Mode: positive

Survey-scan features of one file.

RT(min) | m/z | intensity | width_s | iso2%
8.20 | 590.452 | 1.0e4 | 4 | -
8.20 | 731.539 | 8.4e3 | 10 | -
8.20 | 471.336 | 3.6e3 | 4 | -
8.21 | 399.248 | 3.0e3 | 4 | -
8.21 | 337.106 | 2.9e3 | 5 | -
8.21 | 399.254 | 3.1e3 | 11 | -
8.22 | 383.203 | 1.0e4 | 21 | -
8.22 | 421.232 | 3.4e3 | 36 | -
8.22 | 758.849 | 5.6e3 | 14 | -
8.22 | 794.592 | 3.8e3 | 3 | -
8.23 | 473.299 | 1.1e4 | 3 | -
8.23 | 451.317 | 1.1e4 | 3 | -
8.23 | 494.564 | 8.2e3 | 4 | -
8.23 | 365.195 | 5.5e3 | 2 | -
8.23 | 291.265 | 4.5e3 | 3 | -
8.23 | 719.545 | 3.4e3 | 6 | -
8.24 | 280.095 | 3.1e3 | 6 | -
8.25 | 220.026 | 4.4e3 | 5 | -
8.26 | 746.596 | 6.5e3 | 13 | -
8.26 | 406.264 | 5.7e3 | 23 | -
8.26 | 516.385 | 3.6e3 | 23 | -
8.27 | 354.284 | 7.4e3 | 33 | -
8.27 | 472.361 | 4.8e3 | 26 | -
8.28 | 445.330 | 3.7e3 | 5 | -
8.28 | 189.112 | 3.3e3 | 77 | -
8.29 | 359.240 | 6.7e3 | 68 | -
8.29 | 850.545 | 5.3e3 | 4 | -
8.29 | 610.577 | 3.9e3 | 3 | -
8.29 | 770.501 | 3.6e3 | 6 | -
8.30 | 336.324 | 7.7e3 | 3 | -
8.30 | 247.167 | 4.0e3 | 9 | -
8.30 | 428.333 | 4.9e3 | 17 | -
8.30 | 568.426 | 4.4e3 | 3 | -
8.31 | 788.604 | 8.1e3 | 4 | -
8.32 | 766.563 | 6.7e3 | 4 | -
8.32 | 166.104 | 5.9e3 | 11 | -
8.32 | 165.112 | 3.5e3 | 77 | -
8.32 | 218.151 | 3.1e3 | 3 | -
8.33 | 217.104 | 7.7e3 | 5 | -
8.33 | 162.102 | 3.4e3 | 93 | -
8.33 | 163.097 | 3.1e3 | 25 | -
8.34 | 229.139 | 8.0e3 | 20 | -
8.34 | 734.564 | 1.8e4 | 60 | -
8.34 | 149.081 | 4.9e3 | 51 | -
8.34 | 445.338 | 3.0e3 | 3 | -
8.35 | 372.290 | 5.4e3 | 5 | -
8.35 | 766.544 | 5.5e3 | 3 | -
8.35 | 850.550 | 3.9e3 | 10 | -
8.35 | 753.524 | 3.0e3 | 9 | -
8.36 | 429.316 | 3.3e3 | 4 | -
8.36 | 811.597 | 3.2e3 | 6 | -
8.36 | 311.315 | 2.9e3 | 5 | -
8.37 | 341.304 | 7.6e3 | 3 | -
8.37 | 312.089 | 4.9e3 | 4 | -
8.37 | 445.332 | 3.0e3 | 8 | -
8.37 | 798.536 | 4.1e3 | 11 | -
8.39 | 248.055 | 4.2e3 | 3 | -
8.39 | 371.099 | 3.6e3 | 3 | -
8.39 | 355.068 | 3.5e3 | 3 | -
8.39 | 848.542 | 3.0e3 | 2 | -
8.39 | 633.142 | 4.1e3 | 3 | -
8.41 | 247.167 | 3.6e3 | 4 | -
8.42 | 229.139 | 8.0e3 | 22 | -
8.42 | 685.434 | 6.8e3 | 13 | -
8.43 | 428.332 | 3.5e3 | 14 | -
8.43 | 522.597 | 1.0e4 | 4 | -
8.43 | 709.506 | 4.4e3 | 10 | -
8.43 | 735.566 | 3.9e3 | 4 | -
8.43 | 766.542 | 3.6e3 | 4 | -
8.44 | 820.611 | 3.0e3 | 3 | -
8.44 | 663.453 | 1.5e4 | 9 | -
8.44 | 776.586 | 4.3e3 | 3 | -
8.45 | 686.437 | 3.0e3 | 12 | -
8.46 | 832.577 | 3.5e3 | 2 | -
8.47 | 766.566 | 3.6e3 | 3 | -
8.48 | 247.167 | 4.0e3 | 8 | -
8.48 | 688.533 | 1.5e4 | 4 | 14
8.48 | 693.488 | 8.4e3 | 4 | -
8.49 | 694.483 | 2.9e3 | 3 | -
8.50 | 644.508 | 1.9e4 | 4 | -
8.50 | 649.464 | 1.3e4 | 4 | 9
8.51 | 312.328 | 1.1e4 | 2 | -
8.51 | 280.097 | 7.6e3 | 2 | -
8.51 | 167.992 | 6.6e3 | 1 | -
8.51 | 132.053 | 4.8e3 | 2 | -
8.51 | 504.351 | 3.6e3 | 3 | -
8.51 | 185.114 | 6.3e3 | 32 | -
8.52 | 600.482 | 1.9e4 | 3 | 7
8.52 | 471.330 | 3.5e3 | 22 | -
8.52 | 517.386 | 1.7e4 | 4 | 7
8.52 | 556.456 | 1.6e4 | 4 | 6
8.52 | 584.486 | 4.0e3 | 4 | -
8.52 | 669.414 | 3.2e3 | 5 | -
8.52 | 735.565 | 3.2e3 | 8 | -
8.53 | 788.616 | 5.0e3 | 8 | -
8.53 | 512.429 | 4.8e3 | 4 | -
8.53 | 540.461 | 3.5e3 | 4 | -
8.53 | 473.360 | 5.3e3 | 4 | -
8.53 | 247.163 | 3.5e3 | 2 | -
8.53 | 310.314 | 3.3e3 | 2 | -
8.55 | 217.104 | 7.3e3 | 8 | -
8.59 | 766.568 | 3.1e3 | 10 | -
8.59 | 149.022 | 1.1e4 | 4 | -
8.59 | 413.470 | 8.5e3 | 2 | -
8.59 | 429.239 | 4.2e3 | 3 | -
8.59 | 167.032 | 3.4e3 | 5 | -
8.59 | 121.028 | 3.2e3 | 4 | -
8.60 | 166.104 | 5.7e3 | 30 | -
8.61 | 762.590 | 6.9e3 | 9 | -
8.61 | 247.163 | 3.2e3 | 4 | -
8.64 | 248.055 | 4.2e3 | 40 | -
8.64 | 685.428 | 3.0e3 | 3 | -
8.64 | 669.416 | 3.0e3 | 12 | -
8.65 | 234.040 | 1.9e4 | 151 | -
8.65 | 220.023 | 5.5e3 | 33 | -
8.65 | 401.340 | 4.0e3 | 3 | -
8.65 | 550.627 | 7.1e3 | 5 | -
8.66 | 459.299 | 6.8e3 | 3 | -
8.66 | 706.536 | 4.5e3 | 28 | -
8.66 | 403.238 | 3.4e3 | 4 | -
8.66 | 538.343 | 3.2e3 | 2 | -
8.66 | 301.074 | 2.9e3 | 8 | -
8.68 | 235.043 | 3.0e3 | 7 | -
8.75 | 321.312 | 5.7e3 | 3 | -
8.77 | 533.388 | 2.8e3 | 13 | -
8.80 | 229.139 | 5.2e3 | 8 | -
8.82 | 762.586 | 2.8e3 | 16 | -
8.84 | 312.323 | 8.1e3 | 4 | -
8.86 | 441.296 | 3.0e3 | 7 | -
8.88 | 521.510 | 4.3e3 | 8 | -
8.88 | 560.498 | 4.4e3 | 8 | -
8.89 | 217.104 | 4.6e3 | 6 | -
8.89 | 520.508 | 1.2e4 | 8 | -
8.93 | 220.023 | 4.9e3 | 30 | -
8.93 | 166.103 | 4.5e3 | 3 | -
8.97 | 236.070 | 3.2e3 | 8 | -
9.00 | 338.344 | 1.4e4 | 2 | -
9.00 | 312.329 | 1.3e4 | 2 | -
9.00 | 280.097 | 7.3e3 | 1 | -
9.00 | 167.991 | 5.0e3 | 1 | -
9.00 | 270.050 | 4.6e3 | 4 | -
9.00 | 179.063 | 3.8e3 | 1 | -
9.00 | 159.029 | 3.4e3 | 3 | -
9.00 | 376.204 | 2.8e3 | 2 | -
9.01 | 783.567 | 4.1e3 | 10 | -
9.01 | 755.536 | 4.0e3 | 16 | -
9.01 | 425.212 | 3.1e3 | 30 | -
9.05 | 781.553 | 5.6e3 | 25 | -
9.05 | 787.600 | 4.1e3 | 10 | -
9.05 | 217.101 | 4.5e3 | 3 | -
9.12 | 166.105 | 5.0e3 | 3 | -
9.12 | 248.055 | 3.5e3 | 8 | -
9.18 | 785.593 | 4.3e3 | 3 | -
9.18 | 806.570 | 3.7e3 | 3 | -
9.23 | 783.568 | 4.2e3 | 25 | -
9.25 | 229.142 | 4.6e3 | 3 | -
9.27 | 236.073 | 3.5e3 | 6 | -
9.27 | 166.102 | 4.9e3 | 10 | -
9.28 | 220.026 | 4.6e3 | 2 | -
9.29 | 248.055 | 3.5e3 | 27 | -
9.30 | 236.070 | 3.8e3 | 5 | -
9.30 | 338.342 | 3.0e3 | 3 | -
9.34 | 217.104 | 6.1e3 | 2 | -
9.34 | 188.957 | 2.9e3 | 64 | -
9.36 | 625.389 | 3.2e3 | 25 | -
9.41 | 217.107 | 6.3e3 | 2 | -
9.42 | 220.023 | 5.2e3 | 3 | -
9.44 | 123.091 | 1.2e4 | 146 | -
9.46 | 165.112 | 3.2e3 | 32 | -
9.47 | 217.104 | 7.3e3 | 22 | -
9.47 | 102.090 | 4.2e3 | 46 | -
9.48 | 229.139 | 5.8e3 | 32 | -
9.48 | 305.159 | 3.0e3 | 8 | -
9.50 | 209.203 | 2.1e4 | 1 | -
9.50 | 312.328 | 1.3e4 | 2 | -
9.50 | 338.342 | 1.1e4 | 1 | -
9.50 | 393.212 | 8.5e3 | 2 | -
9.50 | 141.000 | 7.4e3 | 2 | -
9.50 | 167.993 | 6.1e3 | 2 | -
9.50 | 179.062 | 2.8e3 | 2 | -
9.51 | 137.107 | 3.8e3 | 71 | -
9.51 | 625.390 | 3.0e3 | 42 | -
9.52 | 147.931 | 1.6e4 | 72 | -
9.52 | 149.931 | 1.6e4 | 72 | -
9.52 | 493.312 | 8.6e3 | 60 | -
9.52 | 229.142 | 6.6e3 | 5 | -
9.52 | 532.385 | 5.1e3 | 28 | -
9.52 | 581.363 | 4.6e3 | 51 | -
9.52 | 166.104 | 5.6e3 | 26 | -
9.52 | 810.598 | 3.3e3 | 6 | -
9.53 | 220.026 | 4.9e3 | 3 | -
9.53 | 149.081 | 4.3e3 | 115 | -
9.55 | 553.390 | 2.0e4 | 3 | 9
9.55 | 531.408 | 1.1e4 | 3 | -
9.55 | 532.392 | 5.7e3 | 6 | -
9.57 | 537.344 | 6.4e3 | 2 | -
9.58 | 236.073 | 4.6e3 | 3 | -
9.63 | 229.142 | 6.0e3 | 4 | -
9.63 | 810.591 | 3.1e3 | 10 | -
9.64 | 787.603 | 6.5e3 | 30 | -
